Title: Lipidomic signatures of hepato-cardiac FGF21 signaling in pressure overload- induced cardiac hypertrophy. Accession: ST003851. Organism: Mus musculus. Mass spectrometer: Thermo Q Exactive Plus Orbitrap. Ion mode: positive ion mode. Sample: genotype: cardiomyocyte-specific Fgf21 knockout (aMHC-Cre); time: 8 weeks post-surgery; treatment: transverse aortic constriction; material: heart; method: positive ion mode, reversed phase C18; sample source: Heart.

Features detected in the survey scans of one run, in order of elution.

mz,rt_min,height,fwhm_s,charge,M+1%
177.1234,5.90,8.4e5,9,-,-
1058.7284,5.90,6.9e5,13,-,-
764.5591,5.94,9.2e5,8,-,-
864.6236,5.94,7.8e5,15,-,-
1027.7238,5.94,7.0e5,13,-,-
779.5802,5.97,6.2e5,7,-,-
1033.7336,5.97,6.1e5,13,-,-
792.5700,5.99,5.9e5,13,-,-
228.1496,5.99,4.3e5,19,-,-
221.2013,5.99,3.8e5,19,-,-
854.5673,6.03,1.0e6,8,-,-
285.3344,6.03,4.8e5,35,-,-
200.1839,6.03,4.0e5,13,-,-
180.1133,6.06,5.0e5,35,-,-
163.0867,6.06,4.6e5,23,-,-
152.1265,6.06,4.5e5,15,-,-
162.1124,6.09,5.3e5,19,-,-
220.1526,6.09,4.8e5,35,-,-
244.2019,6.12,5.4e5,10,-,-
302.2226,6.12,4.8e5,31,-,-
290.1863,6.12,4.4e5,21,-,-
245.1941,6.12,4.3e5,15,-,-
275.1865,6.12,4.2e5,17,-,-
800.7252,6.16,8.7e5,54,-,-
200.1395,6.16,6.0e5,29,-,-
201.1235,6.16,5.3e5,17,-,-
162.0914,6.16,5.0e5,29,-,-
294.1811,6.16,4.8e5,25,-,-
322.2125,6.16,4.4e5,17,-,-
283.2379,6.16,4.3e5,12,-,-
793.7219,6.19,7.7e5,10,-,-
307.2127,6.19,5.0e5,35,-,-
218.1541,6.19,4.9e5,44,-,-
271.1651,6.19,4.5e5,37,-,-
792.7158,6.22,7.1e5,12,-,-
804.5525,6.32,7.9e5,12,-,-
840.6237,6.32,6.4e5,10,-,-
396.3320,6.38,4.4e5,10,-,-
170.1370,6.38,4.3e5,17,-,-
289.2021,6.38,4.3e5,19,-,-
294.2651,6.41,5.1e5,40,-,-
340.3936,6.41,4.6e5,19,-,-
309.2282,6.41,4.1e5,8,-,-
243.1857,6.45,4.8e5,29,-,-
801.7269,6.45,4.2e5,19,-,-
162.1123,6.45,4.0e5,13,-,-
922.6391,6.48,7.1e5,8,-,-
809.6090,6.57,9.8e5,8,-,-
261.2424,6.61,5.5e5,48,-,-
748.5443,6.64,7.4e5,21,-,-
162.1119,6.64,4.5e5,12,-,-
171.1129,6.64,4.0e5,13,-,-
222.1679,6.67,5.7e5,29,-,-
152.1435,6.67,4.9e5,34,-,-
702.6239,6.67,4.8e5,43,-,-
309.2171,6.70,4.3e5,21,-,-
179.1373,6.74,6.6e5,34,-,-
245.1941,6.74,4.4e5,23,-,-
285.3344,6.77,5.3e5,13,-,-
269.1759,6.77,4.8e5,29,-,-
291.2066,6.77,4.8e5,19,-,-
162.1125,6.80,6.0e5,36,-,-
251.1390,6.80,5.1e5,74,-,-
162.0914,6.80,5.0e5,25,-,-
275.1865,6.80,4.5e5,19,-,-
253.2385,6.80,4.3e5,17,-,-
157.1700,6.83,5.1e5,30,-,-
213.1679,6.83,5.1e5,59,-,-
208.1527,6.83,4.9e5,32,-,-
271.1651,6.86,4.8e5,15,-,-
225.1234,6.89,4.8e5,27,-,-
293.1858,6.89,4.6e5,23,-,-
625.5198,6.92,7.8e5,9,-,-
314.2226,6.92,5.6e5,88,-,-
279.1703,6.92,5.1e5,25,-,-
290.1862,6.92,4.5e5,34,-,-
218.1541,6.92,4.2e5,13,-,-
320.2333,6.96,5.9e5,51,-,-
173.1075,6.99,5.7e5,42,-,-
253.2102,6.99,5.2e5,19,-,-
154.1421,6.99,4.8e5,44,-,-
396.3322,7.05,4.7e5,15,-,-
692.5601,7.09,9.9e5,9,-,-
200.1396,7.11,8.4e5,55,-,-
269.1760,7.11,5.6e5,73,-,-
304.2383,7.11,5.4e5,9,-,-
289.2386,7.14,6.3e5,378,-,-
276.1707,7.14,5.4e5,28,-,-
893.6393,7.18,9.1e5,11,-,-
241.1659,7.18,5.0e5,25,-,-
282.2176,7.18,4.7e5,13,-,-
295.2128,7.21,7.8e5,61,-,-
288.2070,7.21,6.4e5,74,-,-
224.1838,7.21,6.3e5,82,-,-
250.1550,7.21,6.2e5,76,-,-
296.2331,7.21,5.7e5,74,-,-
302.2226,7.21,5.4e5,51,-,-
236.1868,7.24,8.5e5,61,-,-
230.1501,7.24,7.5e5,49,-,-
173.1076,7.24,6.0e5,93,-,-
